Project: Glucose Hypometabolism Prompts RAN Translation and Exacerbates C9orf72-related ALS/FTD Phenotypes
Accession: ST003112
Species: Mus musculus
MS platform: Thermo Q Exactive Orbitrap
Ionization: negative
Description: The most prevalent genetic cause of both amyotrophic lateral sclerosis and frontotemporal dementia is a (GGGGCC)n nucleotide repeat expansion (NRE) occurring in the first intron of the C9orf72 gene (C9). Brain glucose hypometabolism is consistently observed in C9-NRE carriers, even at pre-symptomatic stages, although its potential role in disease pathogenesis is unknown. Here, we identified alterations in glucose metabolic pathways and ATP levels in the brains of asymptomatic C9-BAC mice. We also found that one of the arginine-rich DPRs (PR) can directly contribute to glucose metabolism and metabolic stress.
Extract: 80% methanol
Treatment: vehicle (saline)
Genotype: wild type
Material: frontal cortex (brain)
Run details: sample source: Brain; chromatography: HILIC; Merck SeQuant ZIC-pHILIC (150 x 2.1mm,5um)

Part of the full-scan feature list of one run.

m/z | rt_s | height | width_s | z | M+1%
350.073 | 709 | 4.7e5 | 7 | 1 | 13
174.040 | 710 | 1.5e8 | 4 | - | -
141.017 | 710 | 1.4e6 | 17 | - | -
404.060 | 712 | 7.4e5 | 10 | 1 | 13
558.064 | 713 | 8.1e5 | 12 | 1 | 20
174.024 | 713 | 5.9e5 | 13 | - | -
88.040 | 715 | 1.2e6 | 7 | - | -
175.038 | 716 | 2.7e6 | 14 | - | -
174.041 | 717 | 7.7e8 | 14 | 1 | 7
130.051 | 717 | 1.4e7 | 14 | 1 | 6
349.088 | 717 | 4.4e6 | 12 | 1 | 13
371.070 | 717 | 2.1e6 | 12 | 1 | 13
115.004 | 717 | 1.9e6 | 14 | 1 | 3
112.040 | 717 | 1.4e6 | 7 | 1 | 8
256.044 | 717 | 6.3e5 | 14 | - | -
114.019 | 718 | 5.8e6 | 14 | 1 | 5
112.051 | 718 | 1.1e6 | 14 | - | -
71.014 | 718 | 3.0e5 | 11 | - | -
156.030 | 719 | 4.0e6 | 17 | 1 | 7
174.101 | 719 | 2.9e6 | 13 | 1 | 6
174.028 | 719 | 8.2e5 | 13 | - | -
175.040 | 721 | 5.7e5 | 5 | - | -
173.727 | 721 | 4.3e5 | 13 | 3 | 50
129.039 | 721 | 4.2e5 | 46 | - | -
174.055 | 722 | 9.9e5 | 14 | - | -
174.061 | 722 | 5.3e5 | 13 | - | -
323.028 | 723 | 8.7e5 | 13 | 1 | 13
130.087 | 724 | 7.0e5 | 43 | - | -
116.072 | 724 | 4.5e5 | 25 | - | -
426.022 | 725 | 4.0e6 | 12 | 1 | 10
129.019 | 725 | 7.3e5 | 10 | - | -
88.004 | 725 | 5.3e5 | 24 | - | -
131.035 | 725 | 5.1e5 | 12 | - | -
155.002 | 727 | 1.9e6 | 64 | - | -
88.040 | 727 | 6.5e5 | 11 | - | -
333.059 | 728 | 1.2e6 | 11 | 1 | 11
161.045 | 728 | 5.5e5 | 13 | - | -
445.053 | 730 | 1.7e6 | 11 | 1 | 14
112.052 | 731 | 1.0e6 | 170 | - | -
89.024 | 734 | 5.9e6 | 17 | - | -
119.035 | 734 | 5.5e6 | 528 | 1 | 5
141.017 | 734 | 1.5e6 | 24 | - | -
302.533 | 734 | 3.0e5 | 14 | 2 | 31
606.074 | 735 | 3.5e6 | 12 | 1 | 20
96.969 | 735 | 3.0e6 | 4 | - | -
347.039 | 735 | 2.7e6 | 10 | 1 | 10
209.030 | 735 | 6.6e5 | 17 | 1 | 6
130.087 | 735 | 5.7e5 | 20 | - | -
191.020 | 736 | 1.8e6 | 21 | 1 | 6
78.959 | 739 | 1.8e6 | 4 | - | -
272.018 | 739 | 1.5e6 | 9 | 1 | 8
141.017 | 739 | 1.3e6 | 14 | - | -
445.017 | 739 | 5.7e5 | 9 | 1 | 13
307.007 | 739 | 4.1e5 | 9 | - | -
178.972 | 740 | 7.5e5 | 28 | - | -
88.004 | 740 | 5.3e5 | 21 | - | -
288.997 | 740 | 5.2e5 | 13 | 1 | 8
96.969 | 743 | 5.5e7 | 13 | 1 | 0
176.936 | 743 | 1.8e7 | 11 | 1 | 0
292.923 | 743 | 1.5e7 | 13 | 1 | 1
78.959 | 743 | 2.9e6 | 13 | - | -
229.012 | 743 | 2.3e6 | 15 | 1 | 6
326.988 | 743 | 1.7e6 | 14 | 1 | 6
390.900 | 743 | 1.7e6 | 15 | - | -
512.822 | 743 | 1.3e6 | 15 | 1 | 6
412.882 | 743 | 4.4e5 | 27 | - | -
488.877 | 743 | 4.0e5 | 14 | - | -
610.799 | 743 | 3.9e5 | 19 | 1 | 6
194.946 | 744 | 5.6e7 | 13 | 1 | 0
174.947 | 744 | 1.2e6 | 16 | - | -
414.846 | 744 | 9.6e5 | 11 | 1 | 4
216.928 | 744 | 5.7e5 | 18 | - | -
322.044 | 744 | 4.6e5 | 14 | 1 | 9
314.905 | 744 | 4.5e5 | 24 | - | -
124.040 | 744 | 3.3e5 | 15 | - | -
89.024 | 745 | 5.0e6 | 8 | - | -
156.991 | 745 | 4.9e5 | 20 | - | -
140.012 | 745 | 3.9e5 | 5 | - | -
132.946 | 745 | 3.7e5 | 15 | - | -
111.020 | 745 | 3.1e5 | 159 | - | -
89.024 | 748 | 5.2e6 | 4 | - | -
73.029 | 748 | 3.6e5 | 15 | - | -
117.019 | 749 | 1.2e7 | 13 | 1 | 0
245.007 | 749 | 6.0e5 | 13 | 1 | 8
118.023 | 749 | 5.3e5 | 13 | - | -
147.030 | 750 | 1.5e7 | 13 | 1 | 0
129.019 | 750 | 1.7e6 | 14 | 1 | 7
148.033 | 750 | 8.2e5 | 13 | 1 | 18
259.022 | 751 | 5.1e5 | 22 | - | -
560.140 | 757 | 5.7e5 | 13 | 1 | 23
196.895 | 757 | 3.2e5 | 27 | - | -
334.880 | 762 | 6.1e5 | 25 | 1 | 6
289.033 | 764 | 4.1e5 | 13 | 1 | 9
207.014 | 768 | 1.1e6 | 42 | 1 | 8
254.913 | 770 | 1.4e6 | 18 | - | -
135.030 | 771 | 2.8e6 | 29 | 1 | 4
103.004 | 771 | 1.2e6 | 17 | 1 | 4
314.880 | 771 | 6.3e5 | 14 | - | -
425.081 | 771 | 3.2e5 | 10 | 1 | 14
252.924 | 774 | 3.4e5 | 13 | - | -
